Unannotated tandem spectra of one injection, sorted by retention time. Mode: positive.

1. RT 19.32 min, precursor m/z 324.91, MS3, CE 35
Main peaks [>10%]: [96.903,127.064,144.641,162.865,307.092]
Other peaks [<10%]: [216.553,240.947,271.064,289.173]

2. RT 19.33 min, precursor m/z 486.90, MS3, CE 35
Main peaks [>10%]: [163.018,324.995,358.829,442.434]

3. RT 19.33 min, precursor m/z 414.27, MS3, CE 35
Main peaks [>10%]: [315.111,351.158,368.367,369.162,379.151,386.257,396.255,397.272]
Other peaks [<10%]: [159.160,210.108,211.053,228.154,246.172,325.190]

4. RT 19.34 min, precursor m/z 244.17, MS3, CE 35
Main peaks [>10%]: [130.010,147.013,227.123]

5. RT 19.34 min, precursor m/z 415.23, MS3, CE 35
Main peaks [>10%]: [171.066,226.980,245.119,300.125,302.181,369.285,387.297,397.242]
Other peaks [<10%]: [199.173,201.018,340.008,370.201,398.214]

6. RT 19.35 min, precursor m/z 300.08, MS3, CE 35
Main peaks [>10%]: [171.058,187.094,272.052]
Other peaks [<10%]: [142.984,254.083,282.226]

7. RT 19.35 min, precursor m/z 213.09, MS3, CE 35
Main peaks [>10%]: [185.132]

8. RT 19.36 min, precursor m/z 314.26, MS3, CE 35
Main peaks [>10%]: [201.131,229.167,243.186]
Other peaks [<10%]: [213.005,215.100]

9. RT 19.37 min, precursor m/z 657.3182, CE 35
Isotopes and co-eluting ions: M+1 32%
Main peaks [>10%]: [244.204,315.147,351.161,369.237,386.185,396.177,397.151,414.276,639.352,640.393]
Other peaks [<10%]: [354.277,368.205,379.048,511.438]

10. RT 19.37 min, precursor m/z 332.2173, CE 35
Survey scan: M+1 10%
Main peaks [>10%]: [213.032,243.087,314.188]
Other peaks [<10%]: [185.076,199.089]

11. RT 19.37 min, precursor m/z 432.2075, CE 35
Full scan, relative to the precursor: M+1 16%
Main peaks [>10%]: [170.971,244.074,262.099,300.098,319.194,413.479,414.372,415.327]
Other peaks [<10%]: [219.151,226.081,227.094,272.105,301.138,397.258]

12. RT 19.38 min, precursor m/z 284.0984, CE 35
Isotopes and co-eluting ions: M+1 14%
Main peaks [>10%]: [151.978]

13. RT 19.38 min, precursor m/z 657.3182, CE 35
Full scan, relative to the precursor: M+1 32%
Main peaks [>10%]: [244.135,315.100,351.151,369.189,386.292,396.217,397.202,414.235,415.204,639.328,640.367]
Other peaks [<10%]: [354.272,378.997,511.252]

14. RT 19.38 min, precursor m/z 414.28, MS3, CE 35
Main peaks [>10%]: [228.003,315.138,351.134,368.104,369.207,379.118,386.065,396.413,397.298]
Other peaks [<10%]: [210.088,211.017,246.250,268.028,325.213]

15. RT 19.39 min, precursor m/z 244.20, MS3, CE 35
Main peaks [>10%]: [130.103,146.997,226.205,227.078]
Other peaks [<10%]: [129.018,197.981]

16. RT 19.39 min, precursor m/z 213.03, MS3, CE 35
Main peaks [>10%]: [185.050]

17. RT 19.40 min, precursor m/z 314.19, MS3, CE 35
Main peaks [>10%]: [201.114,243.141]
Other peaks [<10%]: [215.094,229.122,268.049]

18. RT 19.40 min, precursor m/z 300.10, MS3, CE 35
Main peaks [>10%]: [171.030,187.076,254.213,272.171,281.970]
Other peaks [<10%]: [102.067,130.071,228.959]

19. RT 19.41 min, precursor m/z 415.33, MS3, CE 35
Main peaks [>10%]: [227.174,245.041,300.149,302.110,387.255,397.239]
Other peaks [<10%]: [171.086,229.095,326.124,340.154,343.330,369.345]

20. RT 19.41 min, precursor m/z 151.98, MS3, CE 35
Main peaks [>10%]: [134.924]
Other peaks [<10%]: [108.969,109.872]

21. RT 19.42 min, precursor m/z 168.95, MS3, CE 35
Main peaks [>10%]: [70.100,141.047]

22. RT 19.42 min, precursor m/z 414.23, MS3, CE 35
Main peaks [>10%]: [228.213,315.127,351.095,369.207,379.065,386.192,396.270,397.209]
Other peaks [<10%]: [183.117,246.112,286.081,308.155,325.226,368.133]

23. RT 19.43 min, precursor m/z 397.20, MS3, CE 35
Main peaks [>10%]: [158.925,211.088,325.234,326.083,351.098,369.263,379.111]
Other peaks [<10%]: [182.261,183.178,187.110,210.355,236.980,308.214,380.213]

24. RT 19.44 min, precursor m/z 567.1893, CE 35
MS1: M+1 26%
Main peaks [>10%]: [283.989]
Other peaks [<10%]: [549.359]

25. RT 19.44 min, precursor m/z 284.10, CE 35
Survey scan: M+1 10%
Main peaks [>10%]: [151.952]

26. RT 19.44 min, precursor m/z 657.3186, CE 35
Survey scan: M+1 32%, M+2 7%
Main peaks [>10%]: [244.084,315.099,386.243,396.277,397.216,414.297,639.409,640.342]
Other peaks [<10%]: [351.273,354.187,369.199,372.201,379.006,511.209]

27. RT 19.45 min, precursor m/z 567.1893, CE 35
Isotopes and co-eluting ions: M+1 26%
Main peaks [>10%]: [284.018,549.265,550.305]
Other peaks [<10%]: [305.107,383.425,478.287,558.537]

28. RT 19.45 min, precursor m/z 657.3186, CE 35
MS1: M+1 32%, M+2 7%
Main peaks [>10%]: [244.119,315.099,351.165,354.338,369.153,386.152,396.261,397.240,398.314,414.196,415.202,639.441,640.414,641.478]

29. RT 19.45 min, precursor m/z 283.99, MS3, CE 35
Main peaks [>10%]: [151.961]

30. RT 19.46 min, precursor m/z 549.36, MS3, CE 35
Main peaks [>10%]: [218.076,281.725,287.224,305.342,360.473,384.189,391.409,433.339,442.286,460.004,483.332,531.295,532.510,545.198]

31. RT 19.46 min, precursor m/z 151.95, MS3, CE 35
Main peaks [>10%]: [134.977]
Other peaks [<10%]: [109.837]

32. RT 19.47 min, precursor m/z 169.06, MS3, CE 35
Main peaks [>10%]: [141.201]

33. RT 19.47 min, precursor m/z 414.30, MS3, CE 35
Main peaks [>10%]: [228.090,286.081,315.180,351.157,369.236,379.089,386.202,396.159,397.150]
Other peaks [<10%]: [183.222,210.581,227.299,325.267,368.245]

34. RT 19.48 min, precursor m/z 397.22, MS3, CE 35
Main peaks [>10%]: [159.120,183.137,211.055,308.153,325.248,326.171,351.201,369.219,378.976]
Other peaks [<10%]: [132.955,298.186,313.902,352.223]

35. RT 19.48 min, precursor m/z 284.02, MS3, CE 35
Main peaks [>10%]: [152.045]

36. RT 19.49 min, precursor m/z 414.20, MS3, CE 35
Main peaks [>10%]: [315.089,351.133,369.159,379.094,386.198,396.225,397.203]
Other peaks [<10%]: [200.133,211.084,227.179,228.174,308.276,325.111,368.133]

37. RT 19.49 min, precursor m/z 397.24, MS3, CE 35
Main peaks [>10%]: [183.177,211.019,237.049,326.073,351.163,369.208,379.177,380.234]
Other peaks [<10%]: [159.124,186.973,209.202,280.081,352.224,353.354]

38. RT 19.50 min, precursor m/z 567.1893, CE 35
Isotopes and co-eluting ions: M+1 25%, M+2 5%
Main peaks [>10%]: [283.974]

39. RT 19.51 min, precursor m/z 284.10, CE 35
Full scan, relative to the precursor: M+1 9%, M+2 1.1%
Main peaks [>10%]: [151.953]

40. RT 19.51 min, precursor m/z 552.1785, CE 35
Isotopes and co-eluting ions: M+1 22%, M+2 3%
Main peaks [>10%]: [284.091]
Other peaks [<10%]: [534.326]

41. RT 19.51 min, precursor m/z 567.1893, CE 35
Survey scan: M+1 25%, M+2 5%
Main peaks [>10%]: [284.016]
Other peaks [<10%]: [305.289,549.355,550.440]

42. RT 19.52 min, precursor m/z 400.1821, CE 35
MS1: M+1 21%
Main peaks [>10%]: [158.962,217.107,251.191,254.291,279.727,281.276,287.130,314.700,317.166,353.918,364.168,382.407,383.263,389.936]

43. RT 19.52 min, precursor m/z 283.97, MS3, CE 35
Main peaks [>10%]: [151.976]

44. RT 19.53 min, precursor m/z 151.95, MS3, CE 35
Main peaks [>10%]: [109.909,134.949]
Other peaks [<10%]: [108.974]

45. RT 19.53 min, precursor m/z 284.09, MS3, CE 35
Main peaks [>10%]: [151.953]

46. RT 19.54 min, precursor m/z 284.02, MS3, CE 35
Main peaks [>10%]: [152.027]

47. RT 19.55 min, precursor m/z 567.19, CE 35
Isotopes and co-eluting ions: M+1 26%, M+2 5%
Main peaks [>10%]: [283.988]

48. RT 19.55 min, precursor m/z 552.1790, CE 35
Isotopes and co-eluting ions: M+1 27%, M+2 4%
Main peaks [>10%]: [284.027]

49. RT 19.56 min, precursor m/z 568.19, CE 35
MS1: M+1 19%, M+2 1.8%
Main peaks [>10%]: [283.987]
Other peaks [<10%]: [305.279,549.297,550.428]

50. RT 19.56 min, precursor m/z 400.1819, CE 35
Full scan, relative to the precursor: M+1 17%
Main peaks [>10%]: [286.275,372.419,382.288,383.427,390.941]
Other peaks [<10%]: [171.060,306.291,337.069,354.114,356.264,366.147]

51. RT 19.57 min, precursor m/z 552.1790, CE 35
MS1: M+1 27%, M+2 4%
Main peaks [>10%]: [231.098,284.023,285.073,380.305,403.229,517.460,534.194,535.311,543.608]
Other peaks [<10%]: [276.236,419.406,447.189,489.054,536.262]

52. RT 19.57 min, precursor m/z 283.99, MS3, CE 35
Main peaks [>10%]: [151.951]

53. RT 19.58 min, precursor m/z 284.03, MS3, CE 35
Main peaks [>10%]: [151.918]

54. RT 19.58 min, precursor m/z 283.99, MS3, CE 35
Main peaks [>10%]: [151.981]

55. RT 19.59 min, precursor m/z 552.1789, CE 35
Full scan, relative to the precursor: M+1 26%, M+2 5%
Main peaks [>10%]: [284.114]

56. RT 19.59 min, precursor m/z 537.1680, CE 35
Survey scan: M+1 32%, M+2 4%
Main peaks [>10%]: [268.916]
Other peaks [<10%]: [401.096,519.339]

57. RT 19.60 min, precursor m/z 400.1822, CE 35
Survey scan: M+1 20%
Main peaks [>10%]: [213.189,216.205,243.010,245.198,251.110,258.310,267.199,270.160,306.192,356.348,357.206,376.954,382.397,383.260]

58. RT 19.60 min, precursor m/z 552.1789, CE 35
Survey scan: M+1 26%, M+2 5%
Main peaks [>10%]: [283.980,380.175,534.356,535.393]
Other peaks [<10%]: [231.208,403.285,420.333,517.357,543.622]

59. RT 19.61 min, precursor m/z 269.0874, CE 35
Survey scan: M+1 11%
Main peaks [>10%]: [137.003]
Other peaks [<10%]: [251.151]

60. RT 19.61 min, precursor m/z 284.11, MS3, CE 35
Main peaks [>10%]: [151.929]

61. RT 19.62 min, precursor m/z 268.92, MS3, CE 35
Main peaks [>10%]: [137.010]

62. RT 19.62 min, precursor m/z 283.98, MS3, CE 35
Main peaks [>10%]: [152.048]

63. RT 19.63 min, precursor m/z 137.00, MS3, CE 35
Main peaks [>10%]: [83.148]

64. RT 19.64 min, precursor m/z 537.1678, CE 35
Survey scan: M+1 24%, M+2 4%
Main peaks [>10%]: [268.914]
Other peaks [<10%]: [400.990]

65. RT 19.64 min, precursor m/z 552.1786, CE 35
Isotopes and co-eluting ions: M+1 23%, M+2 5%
Main peaks [>10%]: [231.156,283.996,285.045,380.248,403.215,534.448,535.354]
Other peaks [<10%]: [259.110,274.143,386.040,404.166,514.289,543.990,544.647]

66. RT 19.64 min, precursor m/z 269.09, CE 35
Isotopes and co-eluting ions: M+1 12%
Main peaks [>10%]: [137.057,251.287]
Other peaks [<10%]: [136.087]

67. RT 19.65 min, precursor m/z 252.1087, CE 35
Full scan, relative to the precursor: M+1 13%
Main peaks [>10%]: [135.961]
Other peaks [<10%]: [206.120]

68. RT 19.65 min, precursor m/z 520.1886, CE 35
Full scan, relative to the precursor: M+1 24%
Main peaks [>10%]: [220.215,397.159,406.243,414.158,483.324,484.245,485.321,501.299,502.261,503.371]
Other peaks [<10%]: [396.180,415.262,456.219,510.558]

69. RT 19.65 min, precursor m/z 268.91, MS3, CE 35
Main peaks [>10%]: [137.013]

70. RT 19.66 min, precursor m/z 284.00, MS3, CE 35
Main peaks [>10%]: [152.048]

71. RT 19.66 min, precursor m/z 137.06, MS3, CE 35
Main peaks [>10%]: [109.737]

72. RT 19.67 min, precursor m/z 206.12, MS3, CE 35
Main peaks [>10%]: [135.006,162.147,164.097,188.168,189.077]
Other peaks [<10%]: [69.946,83.839,121.004,145.910,149.137,150.071,161.123,177.210,178.161]

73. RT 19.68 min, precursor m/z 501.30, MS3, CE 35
Main peaks [>10%]: [202.004,388.214,389.331,483.253,484.296]
Other peaks [<10%]: [273.189,370.104,371.073,396.297,397.208,410.399,414.385,456.306,466.222]

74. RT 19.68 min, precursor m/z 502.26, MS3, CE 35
Main peaks [>10%]: [389.283,466.746,484.325,485.243]
Other peaks [<10%]: [229.269,274.092,300.168,302.218,369.194,370.257,410.693,438.721,474.335]

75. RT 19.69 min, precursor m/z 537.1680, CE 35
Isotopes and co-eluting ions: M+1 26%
Main peaks [>10%]: [268.934]
Other peaks [<10%]: [401.134,404.781,518.348,519.350]

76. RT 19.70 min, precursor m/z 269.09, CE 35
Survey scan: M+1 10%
Main peaks [>10%]: [136.964]
Other peaks [<10%]: [251.222]

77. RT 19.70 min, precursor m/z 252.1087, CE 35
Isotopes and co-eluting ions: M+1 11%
Main peaks [>10%]: [135.948]
Other peaks [<10%]: [206.104]

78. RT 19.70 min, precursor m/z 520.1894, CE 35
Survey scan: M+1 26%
Main peaks [>10%]: [220.080,397.144,398.308,406.139,414.154,415.192,456.367,483.209,484.281,485.355,501.313,502.305,503.289,510.622]

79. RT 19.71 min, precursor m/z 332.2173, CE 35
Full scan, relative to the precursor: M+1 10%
Main peaks [>10%]: [213.018,314.234]
Other peaks [<10%]: [185.097,243.052]

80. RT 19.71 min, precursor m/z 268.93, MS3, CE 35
Main peaks [>10%]: [137.000]

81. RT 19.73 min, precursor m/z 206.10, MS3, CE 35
Main peaks [>10%]: [135.032,146.830,188.112,189.174]
Other peaks [<10%]: [106.981,133.162,133.980,159.870,173.178]

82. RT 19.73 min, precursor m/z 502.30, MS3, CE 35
Main peaks [>10%]: [355.159,389.108,456.306,484.266,485.157]
Other peaks [<10%]: [227.300,229.098,298.302,300.310,316.060,371.304,415.431,466.697,493.372]

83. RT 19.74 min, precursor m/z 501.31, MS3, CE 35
Main peaks [>10%]: [202.125,273.298,354.242,369.466,389.266,396.231,410.174,456.317,465.361,466.175,473.370,483.253,484.351,485.452]

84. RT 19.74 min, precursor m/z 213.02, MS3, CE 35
Main peaks [>10%]: [185.094]

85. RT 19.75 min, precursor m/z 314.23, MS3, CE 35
Main peaks [>10%]: [201.073,243.198]
Other peaks [<10%]: [215.149,229.243,267.121]

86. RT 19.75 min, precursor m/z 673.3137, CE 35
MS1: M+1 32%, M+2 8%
Main peaks [>10%]: [440.274,460.285,527.268,655.354]
Other peaks [<10%]: [314.224,389.262,442.279,509.212,510.365,656.448]

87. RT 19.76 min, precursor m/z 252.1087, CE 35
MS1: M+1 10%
Main peaks [>10%]: [135.922]
Other peaks [<10%]: [206.198]

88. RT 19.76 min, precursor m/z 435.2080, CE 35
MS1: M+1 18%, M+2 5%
Main peaks [>10%]: [330.143,399.185,417.194]

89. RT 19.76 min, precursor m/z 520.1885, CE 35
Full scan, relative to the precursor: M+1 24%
Main peaks [>10%]: [229.188,388.320,396.247,397.249,406.265,414.200,467.240,483.368,484.356,485.265,501.250,502.236,510.786]
Other peaks [<10%]: [503.197]

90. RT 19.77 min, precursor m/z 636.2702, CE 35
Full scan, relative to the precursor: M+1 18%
Main peaks [>10%]: [244.173,324.844,486.901,617.402,618.421]
Other peaks [<10%]: [245.260,288.874,341.310,342.300,342.934,358.160,486.185,504.660,600.417]

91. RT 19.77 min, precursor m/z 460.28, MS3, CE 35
Main peaks [>10%]: [199.084,216.095,227.081,234.163,314.180,442.251,443.367]
Other peaks [<10%]: [217.057,363.229,373.342,424.358,425.345]

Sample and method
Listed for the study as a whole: food metagenome, blank sample
Mass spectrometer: LTQ-FT (Thermo Fisher Scientific)
Sample: food: Natto; organism: food metagenome
Project: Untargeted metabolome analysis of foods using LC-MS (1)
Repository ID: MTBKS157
